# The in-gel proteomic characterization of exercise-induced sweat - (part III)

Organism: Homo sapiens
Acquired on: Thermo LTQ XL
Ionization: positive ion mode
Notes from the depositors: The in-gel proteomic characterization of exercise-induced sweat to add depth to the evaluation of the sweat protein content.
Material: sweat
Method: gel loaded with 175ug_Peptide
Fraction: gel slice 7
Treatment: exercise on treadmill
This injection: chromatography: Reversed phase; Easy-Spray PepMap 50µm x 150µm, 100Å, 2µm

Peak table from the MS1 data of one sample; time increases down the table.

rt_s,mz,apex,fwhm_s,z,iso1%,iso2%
3318,1697.907,1.2e4,16,-,-,-
3318,1694.209,1.1e4,33,-,-,-
3318,1589.984,9.9e3,26,-,-,-
3318,1536.095,7.2e3,22,-,-,-
3318,1689.307,6.2e3,28,-,-,-
3318,1699.604,6.0e3,9,-,-,-
3318,1572.533,5.7e3,33,-,-,-
3318,1696.805,4.8e3,27,-,-,-
3318,1687.703,4.4e3,22,-,-,-
3318,992.526,2.9e3,33,-,-,-
3320,1690.110,9.5e3,38,-,-,-
3320,1688.705,8.3e3,53,-,-,-
3320,1700.506,7.3e3,25,-,-,-
3320,1699.009,5.6e3,40,1,164,-
3320,1588.870,3.7e3,56,-,-,-
3324,1540.556,9.4e3,44,-,-,-
3324,1697.208,8.1e3,42,-,-,-
3324,1538.918,5.6e3,21,-,-,-
3324,1699.910,5.3e3,14,-,-,-
3329,1688.308,7.9e3,69,-,-,-
3329,1545.645,5.7e3,22,-,-,-
3329,1694.910,5.5e3,45,2,157,-
3329,1585.315,5.3e3,55,-,-,-
3329,1543.191,4.6e3,49,-,-,-
3329,1584.981,3.9e3,35,-,-,-
3334,1690.608,1.1e4,39,-,-,-
3334,1688.003,9.4e3,23,2,119,-
3334,1540.922,8.1e3,45,-,-,-
3334,1692.210,7.2e3,157,-,-,-
3334,1700.309,6.4e3,29,-,-,-
3334,1702.506,5.1e3,36,-,-,-
3339,1692.407,1.1e4,97,-,-,-
3339,1698.114,6.6e3,25,-,-,-
3339,1588.541,5.5e3,26,-,-,-
3339,1116.382,4.9e3,22,-,-,-
3339,1541.823,4.2e3,28,-,-,-
3343,1698.008,9.6e3,33,-,-,-
3343,1695.309,8.6e3,62,-,-,-
3343,1693.906,8.0e3,121,-,-,-
3343,1536.643,7.3e3,43,1,134,-
3343,1701.810,7.0e3,37,-,-,-
3343,1542.467,6.8e3,33,-,-,-
3343,1698.210,6.7e3,26,-,-,-
3343,1690.509,6.3e3,33,-,-,-
3343,1880.342,4.9e3,31,-,-,-
3346,1693.105,1.0e4,68,-,-,-
3346,1692.709,9.1e3,8,-,-,-
3346,1693.507,8.6e3,54,1,78,-
3346,456.141,7.4e3,18,-,-,-
3346,1120.563,5.3e3,29,-,-,-
3346,446.146,5.1e3,38,-,-,-
3346,1536.739,4.4e3,43,-,-,-
3346,717.077,4.3e3,37,-,-,-
3349,1540.644,1.0e4,42,-,-,-
3349,1694.611,9.2e3,53,-,-,-
3349,1696.410,7.8e3,137,-,-,-
3349,1692.307,7.4e3,53,-,-,-
3349,1591.538,7.2e3,22,-,-,-
3349,1686.704,7.1e3,48,-,-,-
3349,1581.538,5.8e3,33,-,-,-
3349,1586.092,5.6e3,26,-,-,-
3349,1539.272,3.6e3,16,-,-,-
3351,1687.806,8.9e3,75,-,-,-
3351,1115.981,8.2e3,36,-,-,-
3351,1586.874,5.7e3,39,-,-,-
3351,1543.011,4.0e3,33,-,-,-
3357,1693.408,7.7e3,23,-,-,-
3357,1593.102,6.6e3,40,-,-,-
3357,1700.904,6.2e3,23,-,-,-
3357,1110.584,3.9e3,26,-,-,-
3357,1673.597,3.6e3,19,-,-,-
3360,1697.610,8.0e3,36,-,-,-
3360,1578.979,5.8e3,24,-,-,-
3360,1588.761,4.5e3,33,-,-,-
3360,1534.825,3.8e3,19,-,-,-
3365,1541.736,1.1e4,33,-,-,-
3365,1694.710,9.6e3,22,-,-,-
3365,1537.369,7.0e3,27,-,-,-
3365,1113.583,6.8e3,71,-,-,-
3365,1543.736,4.9e3,45,-,-,-
3365,657.235,4.1e3,54,-,-,-
3365,932.480,3.5e3,49,-,-,-
3369,1689.810,1.0e4,32,-,-,-
3369,1690.408,6.9e3,36,-,-,-
3369,1698.809,6.2e3,107,-,-,-
3369,1688.704,5.8e3,25,1,105,-
3369,1588.319,5.6e3,32,-,-,-
3369,1784.729,5.1e3,43,-,-,-
3369,356.070,4.4e3,78,-,-,-
3369,1706.308,3.9e3,27,-,-,-
3374,1585.207,8.6e3,47,-,-,-
3374,1587.761,7.1e3,19,-,-,-
3374,1687.104,5.7e3,48,-,-,-
3374,1537.831,4.5e3,22,-,-,-
3374,1539.374,3.8e3,38,-,-,-
3377,1687.405,9.3e3,34,-,-,-
3377,1693.506,7.1e3,33,2,176,-
3377,415.037,5.5e3,217,-,-,-
3377,357.147,5.0e3,58,-,-,-
3379,1694.408,9.9e3,25,-,-,-
3379,1694.308,9.0e3,59,-,-,-
3379,1581.763,8.2e3,19,-,-,-
3379,1700.107,5.8e3,32,-,-,-
3382,1695.909,8.7e3,41,-,-,-
3382,1547.461,4.0e3,64,-,-,-
3384,1690.510,7.2e3,21,-,-,-
3384,1686.701,7.1e3,26,-,-,-
3384,1690.309,5.6e3,34,-,-,-
3384,1536.462,5.0e3,24,-,-,-
3384,1591.429,4.2e3,30,-,-,-
3391,351.232,1.2e4,25,-,-,-
3391,1699.403,9.0e3,47,1,127,-
3391,443.211,7.6e3,25,-,-,-
3391,1688.208,7.4e3,53,-,-,-
3391,1690.707,7.1e3,63,-,-,-
3391,1539.008,6.1e3,38,-,-,-
3391,1690.911,5.4e3,126,2,180,-
3391,1665.390,3.8e3,23,-,-,-
3391,1538.190,3.8e3,19,-,-,-
3391,413.266,3.5e3,29,-,-,-
3392,1583.426,6.7e3,49,-,-,-
3392,1696.609,6.7e3,63,-,-,-
3392,387.253,6.3e3,14,-,-,-
3392,1538.453,5.6e3,26,-,-,-
3392,1587.202,5.5e3,47,-,-,-
3392,1697.209,5.2e3,21,-,-,-
3396,1535.829,5.7e3,60,-,-,-
3396,1669.894,4.0e3,49,-,-,-
3396,664.341,3.2e3,49,-,-,-
3398,1540.550,8.0e3,59,-,-,-
3398,1689.307,6.5e3,58,-,-,-
3400,1695.512,8.8e3,61,-,-,-
3400,1694.810,7.7e3,52,-,-,-
3400,1535.276,5.5e3,33,-,-,-
3400,1582.764,3.9e3,32,-,-,-
3400,1702.012,3.6e3,49,-,-,-
3407,1689.608,8.7e3,70,-,-,-
3407,1689.508,8.7e3,46,-,-,-
3407,1697.112,6.2e3,70,-,-,-
3416,569.213,9.4e3,43,-,-,-
3416,1699.106,6.9e3,73,-,-,-
3416,1690.806,3.6e3,60,-,-,-
3424,1537.554,6.8e3,50,-,-,-
3424,1685.795,6.3e3,46,-,-,-
3424,1583.539,4.9e3,54,-,-,-
3433,799.050,9.4e3,44,-,-,-
3433,1697.506,5.8e3,68,2,118,-
3442,677.084,9.0e3,56,-,-,-
3442,1113.384,7.7e3,50,-,-,-
3442,1542.918,5.8e3,90,-,-,-
3450,739.121,7.2e3,56,-,-,-
3450,1689.010,6.1e3,53,-,-,-
3450,1113.584,4.8e3,35,-,-,-
3453,756.148,1.0e4,47,-,-,-
3453,1695.103,8.6e3,50,-,-,-
3453,1689.906,6.0e3,56,-,-,-
3453,793.040,4.5e3,47,-,-,-
3453,589.031,4.5e3,27,-,-,-
3453,1045.565,3.8e3,74,-,-,-
3455,1583.641,5.6e3,22,-,-,-
3455,429.089,5.4e3,429,-,-,-
3455,1699.310,3.7e3,42,-,-,-
3455,360.028,3.5e3,47,-,-,-
3457,815.023,8.5e3,50,-,-,-
3457,1691.906,7.2e3,16,-,-,-
3457,1695.808,6.1e3,36,-,-,-
3457,551.257,4.4e3,44,-,-,-
3457,1686.803,3.6e3,16,-,-,-
3459,1112.582,8.5e3,20,-,-,-
3459,367.227,6.9e3,11,-,-,-
3459,1690.202,5.4e3,33,-,-,-
3459,1691.507,5.2e3,18,2,134,-
3459,633.057,4.5e3,29,-,-,-
3459,1115.982,3.9e3,24,-,-,-
3459,757.151,3.4e3,29,-,-,-
3460,1695.606,7.6e3,35,1,68,-
3460,1691.308,7.3e3,13,-,-,-
3460,1700.105,7.3e3,11,-,-,-
3460,400.985,4.9e3,67,-,-,-
3460,932.482,3.0e3,15,-,-,-
3460,357.148,2.9e3,48,-,-,-
3462,1878.785,6.1e3,11,-,-,-
3462,1694.107,5.0e3,13,-,-,-
3462,1541.646,4.3e3,13,-,-,-
3462,1582.867,2.7e3,13,-,-,-
3464,1694.310,1.0e4,15,-,-,-
3464,762.106,6.6e3,47,-,-,-
3464,1697.308,4.6e3,17,-,-,-
3466,356.070,5.4e3,13,-,-,-
3466,1694.706,3.3e3,27,-,-,-
3466,1586.428,3.2e3,24,-,-,-
3468,1009.044,3.2e3,22,-,-,-
3472,498.184,5.7e3,16,-,-,-
3480,353.230,1.1e4,43,-,-,-
3480,381.225,8.8e3,56,-,-,-
3480,369.225,8.6e3,46,-,-,-
3489,441.209,1.2e4,32,-,-,-
3489,367.209,7.0e3,54,-,-,-
3489,365.195,6.4e3,54,-,-,-
3514,429.249,4.6e3,34,-,-,-
3541,735.486,3.5e3,29,-,-,-
3541,563.376,3.0e3,29,-,-,-
3541,649.413,2.9e3,29,-,-,-
3541,591.371,1.0e3,48,-,-,-
3551,707.454,2.7e3,49,-,-,-
3551,603.408,2.7e3,29,-,-,-
3551,367.245,9.2e2,59,-,-,-
3561,449.287,1.2e4,39,-,-,-
3561,823.539,1.1e4,30,-,-,-
3561,661.449,6.6e3,59,-,-,-
3561,405.261,6.1e3,49,-,-,-
3561,825.549,1.7e3,68,-,-,-
3561,639.371,6.7e2,59,-,-,-
3570,757.470,1.2e4,59,1,38,-
3570,697.413,5.5e3,49,-,-,-
3570,711.429,2.3e3,49,1,51,-
3570,619.402,2.1e3,39,-,-,-
3580,419.315,6.4e3,84,1,24,-
3590,667.402,1.3e3,49,-,-,-
3590,550.628,1.1e3,57,-,-,-
3610,352.340,3.8e3,57,1,24,-
3610,639.629,2.4e3,57,1,48,-
3610,521.529,5.3e2,57,-,-,-
3618,1138.842,6.4e3,25,-,-,-
3618,383.331,3.9e3,39,1,31,-
3618,357.148,2.8e3,39,-,-,-
3618,371.102,2.2e3,39,1,21,-
3618,768.538,2.1e3,44,-,-,-
3618,531.144,1.3e3,49,-,-,-
3618,445.120,1.0e3,48,-,-,-
3618,357.283,5.9e2,93,-,-,-
3618,407.301,4.1e2,74,-,-,-
3628,371.163,3.4e3,29,-,-,-
3628,440.268,1.8e3,29,1,24,-
3628,367.336,1.7e3,41,-,-,-
3628,467.205,1.7e3,39,-,-,-
3628,388.340,1.6e3,31,-,-,-
3628,607.175,1.5e3,35,-,-,-
3628,369.352,1.1e3,39,-,-,-
3628,677.085,8.7e2,31,-,-,-
3628,513.134,7.2e2,27,-,-,-
3628,504.119,4.8e2,31,-,-,-
3628,571.506,4.1e2,51,-,-,-
3634,842.511,9.2e2,31,-,-,-
3634,475.378,7.4e2,31,-,-,-
3634,385.347,6.9e2,41,-,-,-
3634,419.995,6.6e2,39,-,-,-
3634,761.104,6.2e2,27,-,-,-
3639,1106.558,5.7e2,15,-,-,-
3639,369.243,4.1e2,21,-,-,-
3641,374.304,1.9e3,32,-,-,-
3641,387.152,1.4e3,22,-,-,-
3641,383.266,1.2e3,42,-,-,-
3641,413.249,1.2e3,32,-,-,-
3641,406.173,1.0e3,15,-,-,-
3641,411.254,9.8e2,22,-,-,-
3641,397.245,9.3e2,22,-,-,-
3641,369.280,5.8e2,35,-,-,-
3641,367.264,5.4e2,31,-,-,-
3641,381.244,4.8e2,21,-,-,-
3641,420.992,4.0e2,35,-,-,-
3645,395.259,9.8e3,32,1,17,73
3645,397.275,8.7e3,32,1,22,12
3645,457.272,7.2e3,38,1,33,-
3645,365.285,6.2e3,52,1,17,-
3645,379.265,5.8e3,32,1,13,32
3645,383.296,5.7e3,39,1,17,-
3645,383.157,2.1e3,28,-,-,-
3645,401.168,2.0e3,22,-,-,-
3645,369.141,1.9e3,22,-,-,-
3645,399.291,1.5e3,22,-,-,-
3645,351.306,1.4e3,28,-,-,-
3645,424.183,1.2e3,22,-,-,-
3645,393.244,1.2e3,28,-,-,-
3645,393.280,1.1e3,15,-,-,-
3645,411.291,1.0e3,22,-,-,-
3645,353.249,8.7e2,56,-,-,-
3645,411.234,8.6e2,22,-,-,-
3645,353.286,8.2e2,22,-,-,-
3645,412.046,7.8e2,38,-,-,-
3649,376.319,8.0e2,38,-,-,-
3649,442.194,6.0e2,22,-,-,-
3656,360.324,7.5e3,48,1,18,-
3656,376.298,2.9e3,42,-,-,-
3666,1113.184,1.0e4,58,-,-,-
3666,1113.385,8.9e3,46,-,-,-
3666,409.272,3.7e3,49,-,-,-
3666,1400.469,2.7e3,58,-,-,-
3676,1398.977,7.4e3,51,-,-,-
3676,1398.727,5.9e3,46,2,99,-
3676,1113.586,5.7e3,46,-,-,-
3676,1394.227,5.7e3,46,2,224,-
3676,1120.565,5.6e3,53,1,48,-
3676,1390.476,5.2e3,46,2,202,-
3676,437.214,5.0e3,71,-,-,-
3676,1395.979,4.7e3,46,-,-,-
3676,1110.583,3.6e3,55,-,-,-
3676,1202.694,3.5e3,55,-,-,-
3676,429.241,2.4e3,41,-,-,-
3676,666.286,1.9e3,37,-,-,-
3686,1394.476,1.1e4,51,2,218,-
3686,551.258,8.9e3,66,-,-,-
3686,1119.583,8.4e3,53,-,-,-
3686,413.266,6.4e3,68,-,-,-
3686,1402.723,2.6e3,46,-,-,-
3695,991.522,7.4e3,71,1,70,-
3695,1045.565,6.2e3,61,-,-,-
3695,664.342,5.7e3,53,-,-,-
3695,409.220,3.5e3,61,-,-,-
3695,467.205,3.5e3,61,-,-,-
3700,1119.382,1.1e4,49,-,-,-
3700,1118.981,6.4e3,72,-,-,-
3700,932.481,5.4e3,59,-,-,-
3700,357.147,5.3e3,25,-,-,-
3700,758.416,5.2e3,68,-,-,-
3700,1201.692,4.3e3,64,-,-,-
3700,1119.784,3.6e3,55,-,-,-
3700,1110.377,3.4e3,46,-,-,-
3700,1016.544,3.2e3,49,-,-,-
3700,1143.907,2.8e3,41,-,-,-
3700,590.326,2.6e3,46,-,-,-
3700,850.442,2.3e3,53,-,-,-
3700,1576.197,2.2e3,22,-,-,-
3702,1588.205,7.4e3,25,-,-,-
3702,371.163,6.4e3,20,-,-,-
3705,1583.425,8.4e3,7,-,-,-
3705,1580.202,5.8e3,13,1,89,-
3705,1580.093,5.6e3,24,-,-,-
3705,1588.538,5.4e3,17,-,-,-
3705,1577.196,4.7e3,20,-,-,-
3705,1584.981,4.6e3,11,-,-,-
3705,1780.976,3.5e3,17,-,-,-
3705,1177.587,3.4e3,64,1,69,-
3705,1046.570,2.9e3,70,-,-,-
3707,1581.976,7.5e3,17,-,-,-
3707,1587.871,6.4e3,15,1,98,-
3707,1590.099,4.7e3,17,-,-,-
3707,1591.757,3.4e3,15,-,-,-
3707,367.993,2.6e3,74,-,-,-
3709,1588.314,6.4e3,17,-,-,-
3709,1582.869,4.8e3,25,-,-,-
3709,1572.752,4.2e3,15,-,-,-
3709,1579.310,3.5e3,10,-,-,-
3709,1570.868,3.2e3,17,-,-,-
3709,1584.085,3.0e3,29,-,-,-
3709,503.108,2.7e3,28,-,-,-
3711,1586.761,8.3e3,10,-,-,-
3711,1589.760,6.7e3,13,-,-,-
3711,1583.538,6.0e3,20,1,88,79
3711,1116.981,5.1e3,11,-,-,-
3711,1580.425,4.5e3,15,-,-,-
3711,1584.873,4.4e3,11,-,-,-
3715,1691.805,4.5e3,27,-,-,-
3715,1586.870,4.4e3,29,-,-,-
3715,1583.648,4.4e3,16,1,86,-
3715,1581.091,3.2e3,10,-,-,-
3719,1590.214,4.4e3,21,-,-,-
3719,1588.761,4.2e3,12,-,-,-
3720,1589.540,2.9e3,22,-,-,-
3724,1590.316,3.0e3,23,-,-,-
3726,374.854,2.3e3,13,-,-,-
3726,358.889,2.1e3,34,-,-,-
3726,392.865,1.3e3,24,-,-,-
3730,377.899,1.2e3,16,-,-,-
3730,373.081,1.1e3,35,-,-,-
3736,356.894,1.4e3,59,-,-,-
3741,388.894,1.3e3,12,-,-,-
3741,401.985,9.0e2,13,-,-,-
3742,431.086,1.4e3,40,-,-,-
3742,682.859,9.1e2,19,-,-,-
3742,372.880,8.5e2,24,-,-,-
3743,372.859,9.4e2,17,-,-,-
3745,352.922,1.0e3,6,-,-,-
3746,376.900,6.4e3,44,-,-,-
3746,371.944,2.1e3,13,-,-,-
3746,428.841,1.6e3,23,-,-,-
3746,371.316,9.1e2,8,-,-,-
3748,644.720,7.2e2,17,-,-,-
3749,489.055,1.2e3,28,-,-,-
3759,403.814,1.3e3,54,-,-,-
3760,376.845,9.5e2,10,-,-,-
3763,356.787,7.6e2,26,-,-,-
3765,417.761,1.0e3,26,-,-,-
3765,388.796,7.8e2,11,-,-,-
3765,352.794,1.3e3,22,-,-,-
3767,417.034,1.1e3,22,-,-,-
3771,384.786,1.5e3,39,-,-,-
3784,396.811,6.6e2,19,-,-,-
3788,682.873,1.0e3,22,-,-,-
3789,352.872,1.3e3,11,-,-,-
3793,401.789,1.5e3,34,-,-,-
3795,427.757,7.5e2,20,-,-,-
3805,378.841,7.6e2,17,-,-,-
3808,405.812,7.1e2,11,-,-,-
3810,399.006,9.5e2,15,-,-,-
3811,394.844,7.7e2,15,-,-,-
3813,359.789,1.4e3,19,-,-,-
3813,452.808,6.4e2,8,-,-,-
3814,438.819,1.1e3,19,-,-,-
3814,388.796,1.0e3,8,-,-,-
3816,394.782,7.8e2,21,-,-,-
3816,401.802,7.2e2,14,-,-,-
3817,374.753,4.9e2,11,-,-,-
